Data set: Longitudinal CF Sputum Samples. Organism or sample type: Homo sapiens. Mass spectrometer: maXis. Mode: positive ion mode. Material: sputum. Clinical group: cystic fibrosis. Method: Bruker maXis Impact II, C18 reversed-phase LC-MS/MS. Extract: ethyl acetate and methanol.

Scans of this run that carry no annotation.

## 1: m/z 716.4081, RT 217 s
mass/charge: 129.1031 229.1550 231.0606 237.1344 346.0934 384.1991 454.2820 469.1884 487.2578 716.4064
Intensity: 0.10 0.15 0.10 0.14 0.07 0.10 0.09 0.07 0.07 1.00

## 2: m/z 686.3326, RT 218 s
mass/charge: 229.1553 303.1284 345.1430 386.1670 440.2127 458.2229 679.8591 680.3495 680.6634 686.3314
Intensity: 1.00 0.63 0.38 0.36 0.85 0.39 0.97 0.80 0.44 0.77

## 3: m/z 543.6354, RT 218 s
mass/charge: 129.1056 169.0975 201.1256 226.1155 229.1557 249.1193 263.1388 267.1358 378.1585 543.6318
Intensity: 0.42 0.18 0.22 0.37 0.18 0.27 0.20 0.42 0.32 1.00

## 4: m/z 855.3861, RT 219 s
mass/charge: 531.2057 532.2062 671.8191 736.3242 736.8408 737.3341 741.3383 742.3477 853.4420 855.3797
Intensity: 0.29 0.09 0.10 0.10 0.18 0.09 0.57 0.16 0.09 1.00

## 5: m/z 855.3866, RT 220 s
mass/charge: 239.1002 350.1327 368.1457 531.2056 532.2049 736.3242 741.3411 742.3593 852.9612 855.3800
Intensity: 0.31 0.32 0.36 0.39 0.16 0.27 0.66 0.24 0.16 1.00

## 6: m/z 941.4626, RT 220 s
mass/charge: 211.1445 374.2058 411.2627 503.2455 504.2485 703.3622 741.3440 742.3472 743.3432 941.4623
Intensity: 0.20 0.23 0.12 0.20 0.14 0.14 1.00 0.43 0.13 0.81

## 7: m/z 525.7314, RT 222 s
mass/charge: 120.0848 129.1044 130.0668 159.0930 201.1222 240.1355 256.1086 260.1981 273.1339 301.1298
Intensity: 0.27 0.84 0.34 0.43 0.27 0.40 0.27 0.35 1.00 0.24

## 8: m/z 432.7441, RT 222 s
mass/charge: 129.1050 157.0625 175.0728 185.1651 201.1234 203.0653 212.0996 242.1846 274.1192 302.1501
Intensity: 0.89 0.47 0.70 0.26 1.00 0.55 0.28 0.53 0.32 0.26

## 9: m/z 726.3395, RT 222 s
mass/charge: 129.1045 258.1444 294.1790 368.1633 611.3565 665.3474 671.0867 698.2762 724.3665 726.3374
Intensity: 0.07 0.08 0.09 0.06 0.09 0.06 0.06 0.07 0.12 1.00

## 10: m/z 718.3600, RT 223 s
mass/charge: 215.1408 230.1595 251.1040 280.1293 427.2325 540.3192 615.3214 715.4117 716.3400 716.4112
Intensity: 0.11 0.10 0.11 0.21 0.14 0.15 0.11 0.31 0.15 1.00

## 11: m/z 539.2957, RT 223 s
mass/charge: 86.0994 110.0741 120.0823 132.1032 169.1351 197.1294 245.1867 263.1364 267.1087 331.1707
Intensity: 0.48 1.00 0.54 0.45 0.81 0.81 0.65 0.46 0.38 0.36

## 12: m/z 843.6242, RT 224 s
mass/charge: 376.1915 551.2739 801.0664 808.9612 829.0488 840.3807 840.4220 840.5173 841.4526 843.6339
Intensity: 0.15 0.15 0.12 0.16 0.13 0.13 0.13 0.15 0.24 1.00

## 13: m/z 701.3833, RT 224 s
mass/charge: 243.1304 243.1684 271.1486 384.2138 410.2426 693.7078 698.3026 699.3512 699.4254 701.3836
Intensity: 0.08 0.08 0.14 0.10 0.09 0.11 0.16 0.15 0.10 1.00

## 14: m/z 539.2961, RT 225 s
mass/charge: 110.0742 132.1038 169.1336 197.1285 217.1347 245.1854 293.1143 295.1627 467.2470 493.1980
Intensity: 1.00 0.73 0.60 0.39 0.34 0.48 0.65 0.46 0.31 0.31

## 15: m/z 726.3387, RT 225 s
mass/charge: 129.1046 226.1195 240.1340 244.1313 294.1817 355.1631 517.2005 535.2146 698.2810 726.3373
Intensity: 0.14 0.04 0.03 0.04 0.05 0.03 0.03 0.02 0.06 1.00

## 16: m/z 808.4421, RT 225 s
mass/charge: 513.2776 552.3004 588.2923 680.3571 686.3474 805.3135 805.3939 805.8917 806.4007 808.4407
Intensity: 0.10 0.10 0.09 0.10 0.11 0.12 0.12 0.09 0.26 1.00

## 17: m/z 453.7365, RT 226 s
mass/charge: 173.1295 184.0716 185.0578 201.1257 202.0829 229.1536 230.0771 343.1585 417.2433 451.2315
Intensity: 0.34 0.34 0.36 0.42 0.54 0.43 1.00 0.27 0.93 0.71

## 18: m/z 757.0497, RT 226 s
mass/charge: 185.1674 187.1095 201.1235 213.1609 214.1598 448.2194 724.0153 750.7068 755.4047 757.0482
Intensity: 0.54 0.33 0.25 0.98 0.24 0.20 0.19 0.21 0.37 1.00

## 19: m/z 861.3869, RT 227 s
mass/charge: 445.2299 445.2600 525.2772 666.2999 720.3874 759.7504 845.7432 858.9635 859.4367 861.3831
Intensity: 0.05 0.04 0.04 0.04 0.04 0.04 0.05 0.09 0.08 1.00

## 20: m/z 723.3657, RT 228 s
mass/charge: 185.1655 186.1680 213.1599 214.1641 300.1893 629.3282 710.8635 717.3645 717.6934 723.3649
Intensity: 1.00 0.11 0.81 0.15 0.21 0.13 0.11 0.12 0.15 0.48

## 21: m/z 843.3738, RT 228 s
mass/charge: 272.1595 415.2538 430.1499 455.2466 653.3849 654.2415 724.0565 763.3725 784.7491 843.3701
Intensity: 0.05 0.04 0.03 0.04 0.03 0.03 0.03 0.03 0.03 1.00

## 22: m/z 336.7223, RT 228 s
mass/charge: 86.0996 110.0747 120.0835 169.1092 186.1352 197.1048 214.1299 299.2194 300.2169 327.2115
Intensity: 0.19 0.22 0.22 0.15 0.17 0.15 0.25 1.00 0.21 0.47

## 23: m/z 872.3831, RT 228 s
mass/charge: 343.1999 501.1840 756.3448 756.4257 868.8728 869.3723 869.6266 870.1343 870.3754 872.3802
Intensity: 0.05 0.05 0.06 0.05 0.10 0.12 0.13 0.05 0.06 1.00

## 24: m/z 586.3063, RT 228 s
mass/charge: 177.1024 199.0740 201.1280 215.1051 227.0635 242.1472 243.1696 244.1710 245.0728 263.1404
Intensity: 0.09 0.13 0.08 0.09 0.17 0.11 1.00 0.16 0.22 0.10

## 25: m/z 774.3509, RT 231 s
mass/charge: 231.0595 273.0734 326.1646 388.0994 473.1853 501.1808 502.1805 572.2183 771.4949 772.4948
Intensity: 0.26 0.21 0.22 0.88 0.35 1.00 0.25 0.48 0.23 0.18

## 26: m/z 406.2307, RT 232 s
mass/charge: 86.0995 127.0888 132.1033 155.0830 169.1347 252.1343 284.1606 294.1812 323.2096 336.1147
Intensity: 0.31 1.00 0.56 0.92 0.52 0.25 0.23 0.27 0.23 0.27

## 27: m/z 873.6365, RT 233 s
mass/charge: 843.6264 843.8829 844.3749 870.1326 870.3887 871.3972 871.4928 871.8821 872.1331 873.6364
Intensity: 0.03 0.02 0.01 0.02 0.02 0.02 0.02 0.55 1.00 0.11

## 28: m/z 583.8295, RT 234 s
mass/charge: 129.1082 175.0892 215.1431 226.1224 229.1555 233.1531 526.2889 581.3315 581.6616 581.9971
Intensity: 0.20 0.18 0.17 0.17 0.32 0.28 0.18 1.00 0.73 0.31

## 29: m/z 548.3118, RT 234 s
mass/charge: 129.1042 166.0859 189.1228 212.1043 229.1528 230.1583 243.1109 274.1157 297.1599 325.1489
Intensity: 0.32 0.35 0.36 0.22 1.00 0.25 0.22 0.21 0.36 0.23

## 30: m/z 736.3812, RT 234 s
mass/charge: 397.2504 472.2746 583.7817 584.2900 640.3234 640.8239 649.3354 698.8668 699.3671 736.3807
Intensity: 0.32 0.68 0.36 0.25 0.82 0.50 0.66 0.71 0.53 1.00

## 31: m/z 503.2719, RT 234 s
mass/charge: 147.1147 159.0933 201.1244 202.1311 214.1201 230.0761 288.2031 329.1460 397.2057 451.2337
Intensity: 0.24 0.21 1.00 0.26 0.54 0.30 0.31 0.90 0.47 0.24

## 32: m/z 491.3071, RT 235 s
mass/charge: 86.0997 102.0586 120.0843 155.0836 203.1403 284.1227 383.2731 397.2078 468.3667 486.2592
Intensity: 0.44 0.36 0.36 0.50 1.00 0.59 0.43 0.36 0.39 0.40

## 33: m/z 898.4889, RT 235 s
mass/charge: 438.2352 636.2904 654.3078 655.3137 754.4329 767.3915 768.3945 843.3909 880.4852 898.4857
Intensity: 0.13 0.08 0.18 0.11 0.16 0.25 0.09 0.06 0.07 1.00

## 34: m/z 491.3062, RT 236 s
mass/charge: 86.1009 120.0830 155.0813 200.1418 203.1382 229.1172 284.1247 366.2448 383.2731 468.3678
Intensity: 0.43 0.25 0.21 0.24 0.78 0.27 1.00 0.21 0.25 0.53

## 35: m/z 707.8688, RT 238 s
mass/charge: 231.1667 329.1483 415.2527 416.2570 562.3200 583.7827 584.2804 640.3299 640.8286 707.8669
Intensity: 0.52 0.35 0.70 0.31 0.35 0.37 0.45 0.40 0.48 1.00

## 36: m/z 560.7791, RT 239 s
mass/charge: 132.1046 223.1079 231.1698 251.1017 287.1340 380.1455 381.1451 398.1643 493.2273 497.2326
Intensity: 0.39 0.99 0.40 0.85 0.35 1.00 0.28 0.81 0.42 0.33

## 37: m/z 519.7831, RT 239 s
mass/charge: 86.1001 120.0828 132.1041 215.1385 235.1171 241.0812 243.1391 259.2009 279.1705 399.2586
Intensity: 0.21 1.00 0.24 0.37 0.29 0.18 0.12 0.10 0.56 0.12

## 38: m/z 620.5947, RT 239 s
mass/charge: 155.0827 159.0865 197.1296 215.1418 216.1496 229.1502 230.1133 231.1126 243.1422 486.2607
Intensity: 0.22 0.25 0.28 0.59 0.24 0.29 1.00 0.20 0.26 0.20

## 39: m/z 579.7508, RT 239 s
mass/charge: 102.0592 136.0800 173.1287 450.6732 454.7031 464.6728 480.2091 523.2134 523.7169 579.7491
Intensity: 0.07 0.10 0.07 0.17 0.07 0.17 0.07 0.20 0.09 1.00

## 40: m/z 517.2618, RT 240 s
mass/charge: 86.1013 120.0845 132.1038 215.1388 231.1704 235.1182 279.1711 293.1136 398.1738 459.2317
Intensity: 0.33 0.30 0.44 1.00 0.30 0.99 0.34 0.27 0.68 0.26

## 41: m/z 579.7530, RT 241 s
mass/charge: 120.0827 129.1033 136.0775 155.0817 156.0788 159.0906 284.1263 474.1814 523.2060 579.7541
Intensity: 0.16 0.34 0.15 0.20 0.18 0.24 0.22 0.20 0.28 1.00

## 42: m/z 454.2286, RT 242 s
mass/charge: 86.0999 114.0571 120.0821 132.1040 202.0824 230.0774 277.1208 315.1725 343.1610 390.1952
Intensity: 0.30 0.16 0.34 0.32 0.22 0.71 0.19 0.16 1.00 0.18

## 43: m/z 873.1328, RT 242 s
mass/charge: 226.1217 279.1333 407.1901 408.1880 457.2107 464.2126 674.3398 835.4442 862.3994 873.1359
Intensity: 0.15 1.00 0.43 0.26 0.14 0.20 0.26 0.15 0.16 0.23

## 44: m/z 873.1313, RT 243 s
mass/charge: 279.1332 280.1353 407.1873 458.2359 557.3047 742.3748 835.4301 836.4390 870.3787 873.1359
Intensity: 1.00 0.29 0.19 0.31 0.23 0.15 0.18 0.15 0.24 0.47

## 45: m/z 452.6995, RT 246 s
mass/charge: 110.0733 120.0823 123.0480 130.0671 132.0841 136.0782 159.0934 165.0563 170.0622 275.1263
Intensity: 0.32 0.32 0.24 0.22 0.23 0.79 0.61 0.31 1.00 0.26

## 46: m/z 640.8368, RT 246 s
mass/charge: 166.0836 229.1604 263.1378 300.1577 444.2056 471.2340 581.6262 585.2949 615.3077 638.2772
Intensity: 0.11 0.15 1.00 0.14 0.10 0.11 0.10 0.25 0.12 0.11

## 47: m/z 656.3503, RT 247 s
mass/charge: 203.1377 230.0810 231.0789 349.1478 377.1435 378.1503 490.2263 593.3712 654.3239 654.3865
Intensity: 0.24 0.42 0.25 0.60 1.00 0.32 0.28 0.26 0.42 0.22

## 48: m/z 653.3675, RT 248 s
mass/charge: 120.0852 203.1427 215.1386 230.0785 245.1840 262.1238 349.1517 377.1419 593.3701 651.3842
Intensity: 0.55 0.55 0.43 0.78 0.40 0.44 0.86 1.00 0.39 0.46

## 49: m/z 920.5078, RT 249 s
mass/charge: 357.1790 496.2748 557.3311 585.3210 586.3232 666.3818 684.3896 685.4007 831.4590 920.5080
Intensity: 0.19 0.19 0.20 0.70 0.20 0.23 1.00 0.27 0.20 0.92

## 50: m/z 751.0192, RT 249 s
mass/charge: 229.1557 263.1423 425.2666 455.1779 595.9721 602.2404 730.3442 734.5194 747.4284 749.5186
Intensity: 0.21 0.19 0.17 0.20 0.17 0.17 0.27 0.17 0.23 1.00

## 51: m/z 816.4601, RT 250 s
mass/charge: 272.1725 300.1719 314.1464 428.2441 429.2533 501.2462 586.3266 596.3117 614.3326 816.4691
Intensity: 0.26 0.23 0.30 0.27 0.24 0.31 0.26 0.30 0.43 1.00

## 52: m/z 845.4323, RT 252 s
mass/charge: 231.1708 415.2560 684.3953 786.8795 787.3933 843.1232 843.3727 843.6251 843.8725 845.4302
Intensity: 0.11 0.58 0.20 0.14 0.12 0.45 0.58 1.00 0.43 0.93

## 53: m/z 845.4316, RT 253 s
mass/charge: 415.2505 562.3176 839.1484 842.4443 843.1295 843.3699 843.4327 843.6266 843.8674 845.4272
Intensity: 0.22 0.14 0.09 0.22 0.31 0.52 0.17 1.00 0.83 0.17

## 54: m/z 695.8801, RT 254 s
mass/charge: 129.1053 240.0969 258.1075 265.1559 329.1811 357.1756 358.1756 393.2454 428.2110 527.2792
Intensity: 0.28 0.37 0.69 0.52 0.27 1.00 0.29 0.50 0.90 0.40

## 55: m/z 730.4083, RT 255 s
mass/charge: 187.1444 188.1468 215.1388 216.1425 317.1798 591.2728 727.3928 727.7292 728.0865 728.3917
Intensity: 1.00 0.16 0.54 0.11 0.11 0.09 0.33 0.33 0.19 0.17

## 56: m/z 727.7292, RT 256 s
mass/charge: 86.1025 120.0824 129.1059 187.1452 188.1462 215.1408 330.1641 694.3704 721.7182 727.7231
Intensity: 0.08 0.12 0.10 1.00 0.17 0.31 0.21 0.08 0.08 0.28

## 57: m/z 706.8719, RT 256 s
mass/charge: 129.1046 184.0752 215.1422 258.1069 357.1758 393.2514 527.2792 528.2791 564.3076 706.8694
Intensity: 0.24 0.20 0.21 0.34 0.44 0.31 0.31 0.20 0.26 1.00

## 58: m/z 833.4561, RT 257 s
mass/charge: 215.1410 558.3137 584.8170 585.3196 614.8428 665.3755 665.8659 829.4480 831.4349 831.9356
Intensity: 0.80 0.25 0.69 0.36 0.31 0.54 0.25 0.24 1.00 0.80

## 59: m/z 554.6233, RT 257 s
mass/charge: 120.0836 165.1023 230.0767 248.1390 259.1078 276.1326 277.1360 279.1674 343.1555 389.2157
Intensity: 0.32 0.31 0.13 0.08 0.24 1.00 0.18 0.22 0.11 0.28

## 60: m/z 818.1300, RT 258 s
mass/charge: 101.0741 120.0827 187.1478 215.1384 231.0961 776.6006 811.1234 813.3760 816.4405 818.1293
Intensity: 0.25 0.43 0.60 0.28 0.25 0.17 0.20 0.17 0.17 1.00

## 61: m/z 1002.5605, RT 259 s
mass/charge: 315.1678 373.1849 669.3350 687.3443 688.3516 782.4157 783.4175 800.4295 913.5108 1002.5593
Intensity: 0.19 0.26 0.17 0.18 0.17 0.48 0.32 0.34 0.47 1.00

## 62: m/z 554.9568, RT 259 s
mass/charge: 120.0832 165.1011 202.0826 230.0760 259.1068 276.1332 277.1380 279.1647 343.1649 389.2132
Intensity: 0.49 0.35 0.18 0.37 0.09 1.00 0.17 0.18 0.11 0.15

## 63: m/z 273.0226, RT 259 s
mass/charge: 109.0343 115.9667 136.9591 202.0775 203.0836 204.0901 230.0743 238.0552 239.0584 240.0532
Intensity: 0.07 0.08 0.08 0.68 0.56 0.19 0.07 1.00 0.26 0.31

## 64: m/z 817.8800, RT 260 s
mass/charge: 101.0725 116.0689 120.0816 187.1443 215.1376 276.1345 810.8746 811.3932 814.4509 817.8785
Intensity: 0.11 0.10 0.45 0.32 0.15 0.11 0.12 0.14 0.13 1.00

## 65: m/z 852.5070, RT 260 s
mass/charge: 159.0911 229.1542 463.2551 753.7031 783.7465 832.1025 850.2004 850.4232 850.4715 852.5099
Intensity: 0.05 0.04 0.04 0.04 0.03 0.04 0.04 0.05 0.04 1.00

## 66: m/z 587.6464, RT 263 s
mass/charge: 86.1009 120.0833 169.0984 197.0929 214.1207 230.0835 329.1435 397.2091 522.2997 587.6458
Intensity: 0.29 0.24 0.39 0.32 0.54 0.23 1.00 0.55 0.21 0.42

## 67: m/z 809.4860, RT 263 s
mass/charge: 263.1395 342.1995 455.2901 651.3723 651.8715 703.4134 708.9139 743.4354 743.9343 809.4854
Intensity: 0.22 0.34 0.25 0.30 0.26 0.21 0.24 0.46 0.24 1.00

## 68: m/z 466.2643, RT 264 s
mass/charge: 86.0998 132.1052 159.0930 159.1127 187.1064 269.1599 272.1742 300.1699 373.1860 374.1922
Intensity: 0.38 0.34 1.00 0.61 0.28 0.15 0.54 0.28 0.64 0.17

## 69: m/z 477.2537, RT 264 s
mass/charge: 132.1042 142.1061 159.0926 159.1138 173.1358 272.1763 274.8900 355.1607 397.7015 468.2343
Intensity: 0.35 0.15 0.63 1.00 0.17 0.16 0.14 0.19 0.15 0.41

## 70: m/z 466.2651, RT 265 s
mass/charge: 120.0840 132.1016 159.0933 159.1127 160.0963 272.1761 286.1532 297.1565 300.1743 373.1840
Intensity: 0.33 0.34 1.00 0.77 0.45 0.48 0.27 0.27 0.35 0.52

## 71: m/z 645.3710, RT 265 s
mass/charge: 186.0895 227.1726 229.1542 270.1802 474.7681 517.2999 531.2943 557.2787 643.3403 645.3732
Intensity: 0.08 0.07 0.36 0.06 0.07 0.11 0.09 0.08 0.08 1.00

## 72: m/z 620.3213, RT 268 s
mass/charge: 207.1120 235.1091 302.1529 303.1546 357.6787 503.2707 564.3273 580.0967 612.3077 620.3259
Intensity: 0.80 1.00 0.32 0.22 0.17 0.25 0.20 0.31 0.21 0.52

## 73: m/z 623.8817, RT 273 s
mass/charge: 143.1236 157.1019 187.1460 243.1325 513.5971 540.3636 575.9774 582.2307 621.9676 622.0259
Intensity: 0.07 0.07 0.29 0.08 0.06 0.06 0.07 0.06 0.08 1.00

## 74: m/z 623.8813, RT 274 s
mass/charge: 129.1013 187.1454 215.1410 229.1207 235.1117 567.0384 574.9817 621.9592 622.0258 622.2137
Intensity: 0.09 0.23 0.12 0.06 0.07 0.06 0.06 0.06 1.00 0.07

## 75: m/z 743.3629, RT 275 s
mass/charge: 120.0818 246.0919 288.2012 333.1258 418.2531 462.1807 564.3051 653.8709 733.8638 743.3653
Intensity: 0.14 0.35 0.13 0.26 0.13 0.16 0.12 0.12 0.16 1.00

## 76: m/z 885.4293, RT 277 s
mass/charge: 329.1487 434.1917 643.2556 796.8870 798.4049 813.4088 832.4198 832.9009 881.1729 885.4273
Intensity: 0.15 0.11 0.13 0.25 0.13 0.17 0.10 0.32 0.10 1.00

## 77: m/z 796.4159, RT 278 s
mass/charge: 159.0927 346.1204 459.2030 657.3328 657.8431 664.3762 700.3601 714.3790 714.8644 796.4193
Intensity: 0.20 0.23 0.52 0.24 0.24 0.19 0.15 0.30 0.16 1.00

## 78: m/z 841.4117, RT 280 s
mass/charge: 243.1834 245.1315 347.1628 349.1490 440.2221 539.2859 703.8535 756.8956 797.8829 841.4151
Intensity: 0.12 0.12 0.11 0.13 0.28 0.17 0.16 0.15 0.14 1.00

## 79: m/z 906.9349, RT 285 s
mass/charge: 246.0914 347.1591 407.2590 462.1797 511.3241 755.3782 790.9194 830.7686 897.8851 906.9402
Intensity: 0.13 0.14 0.10 0.10 0.09 0.09 0.10 0.09 0.11 1.00

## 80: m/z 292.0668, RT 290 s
mass/charge: 91.0614 123.0022 124.0137 125.0003 128.0646 129.0715 158.9781 159.9841 160.9737 205.0999
Intensity: 0.03 0.11 0.06 0.03 0.08 0.09 1.00 0.08 0.44 0.03

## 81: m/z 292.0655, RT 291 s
mass/charge: 123.0018 128.0647 129.0726 158.9776 159.9813 160.9752 162.0219 205.1009 225.0506 240.0711
Intensity: 0.07 0.10 0.12 1.00 0.11 0.69 0.03 0.04 0.03 0.03

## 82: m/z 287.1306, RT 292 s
mass/charge: 123.0035 141.0694 165.0714 166.0787 167.0861 193.0859 201.0484 202.0525 203.0413 215.1059
Intensity: 0.06 0.07 0.88 1.00 0.10 0.08 0.45 0.11 0.29 0.05

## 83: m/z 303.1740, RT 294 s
mass/charge: 115.0566 123.0028 124.0116 125.0189 128.0759 129.0730 144.0820 158.9776 159.0202 196.9913
Intensity: 0.05 0.10 0.04 0.05 0.03 0.12 0.05 1.00 0.03 0.03

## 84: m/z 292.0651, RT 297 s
mass/charge: 123.0020 124.0080 126.0052 128.0634 129.0718 130.0762 158.9780 159.9801 160.9754 205.1016
Intensity: 0.07 0.02 0.02 0.08 0.14 0.02 1.00 0.07 0.56 0.04

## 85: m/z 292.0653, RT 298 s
mass/charge: 91.0605 123.0022 124.0089 128.0649 129.0717 158.9777 159.9828 160.9750 205.1019 225.0440
Intensity: 0.02 0.09 0.02 0.06 0.14 1.00 0.06 0.55 0.02 0.02

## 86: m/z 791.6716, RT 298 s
mass/charge: 187.1135 276.0444 603.5334 605.5430 606.5424 688.1553 742.6100 789.7418 790.0920 791.6688
Intensity: 0.16 0.12 0.12 1.00 0.31 0.11 0.11 0.14 0.27 0.50

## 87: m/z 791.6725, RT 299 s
mass/charge: 603.5435 605.5448 606.5463 607.5566 677.8565 709.3813 761.8895 789.7378 790.0760 791.6714
Intensity: 0.11 1.00 0.42 0.10 0.11 0.13 0.14 0.30 0.21 0.42

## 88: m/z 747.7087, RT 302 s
mass/charge: 201.0760 246.0896 333.1240 462.1834 660.8441 703.3766 741.7000 742.0329 742.3650 747.7064
Intensity: 0.12 0.62 0.27 0.20 0.17 0.12 0.12 0.18 0.15 1.00

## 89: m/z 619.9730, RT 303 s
mass/charge: 275.0401 277.0399 278.0395 304.0792 477.2028 502.5728 505.3093 564.3052 578.8698 613.6041
Intensity: 1.00 0.62 0.47 0.48 0.41 0.41 0.41 0.58 0.39 0.49

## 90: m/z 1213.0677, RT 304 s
mass/charge: 129.0769 275.0398 276.0426 277.0358 278.0391 292.0651 294.0611 922.0051 923.0219 958.4700
Intensity: 0.10 1.00 0.38 0.48 0.17 0.16 0.11 0.33 0.08 0.07

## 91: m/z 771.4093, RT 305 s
mass/charge: 187.1406 207.1169 214.1520 229.1624 276.0374 277.0413 482.2249 489.0222 693.7229 771.4058
Intensity: 0.05 0.06 0.05 0.05 0.07 0.06 0.06 0.05 0.05 1.00

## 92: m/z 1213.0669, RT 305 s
mass/charge: 158.9846 275.0381 276.0430 277.0363 279.0312 922.0154 923.0157 1040.9137 1118.3369 1178.0898
Intensity: 0.08 1.00 0.13 0.70 0.11 0.62 0.10 0.08 0.07 0.09

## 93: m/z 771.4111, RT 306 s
mass/charge: 101.0732 257.1776 466.2484 486.1971 548.2803 695.0632 726.1060 739.0509 769.4229 771.4092
Intensity: 0.07 0.07 0.07 0.07 0.07 0.07 0.09 0.07 0.10 1.00

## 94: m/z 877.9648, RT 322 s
mass/charge: 295.1646 382.1981 495.2807 687.3646 721.8776 777.3568 777.9202 778.4159 793.4448 794.4576
Intensity: 0.75 1.00 0.55 0.48 0.48 0.48 0.79 0.87 0.63 0.51

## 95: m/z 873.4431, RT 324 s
mass/charge: 175.0900 203.0853 260.1064 345.1962 373.1899 374.1897 504.2268 866.0932 871.4366 871.7693
Intensity: 0.07 0.05 0.06 0.19 0.20 0.05 0.10 0.06 0.74 1.00

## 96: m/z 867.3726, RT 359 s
mass/charge: 86.0996 258.1470 437.1879 453.1672 454.1674 455.1817 466.2743 529.7900 570.7297 606.5485
Intensity: 0.05 0.06 0.10 1.00 0.23 0.08 0.06 0.05 0.07 0.10

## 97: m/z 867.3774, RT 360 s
mass/charge: 437.1904 451.2369 453.1636 454.1666 455.1690 605.5385 606.5392 718.7577 754.2242 811.6507
Intensity: 0.06 0.06 1.00 0.32 0.08 0.11 0.07 0.06 0.06 0.06

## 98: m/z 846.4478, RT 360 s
mass/charge: 119.0892 135.0811 145.0650 281.1346 415.2106 437.1923 438.1962 843.6224 843.8911 843.9161
Intensity: 0.36 0.18 0.10 0.14 0.73 1.00 0.11 0.10 0.13 0.14

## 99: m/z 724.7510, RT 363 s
mass/charge: 184.0755 199.1791 227.1761 337.2746 341.2514 361.2769 437.1934 438.1909 585.5186 721.5744
Intensity: 0.22 0.13 0.14 0.16 0.12 0.26 1.00 0.35 0.36 0.22

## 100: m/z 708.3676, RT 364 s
mass/charge: 184.0737 219.1335 275.0391 280.2617 292.0621 296.1637 374.6940 409.2061 437.1887 438.1928
Intensity: 0.19 0.10 0.11 0.82 0.08 0.10 0.09 0.08 1.00 0.28
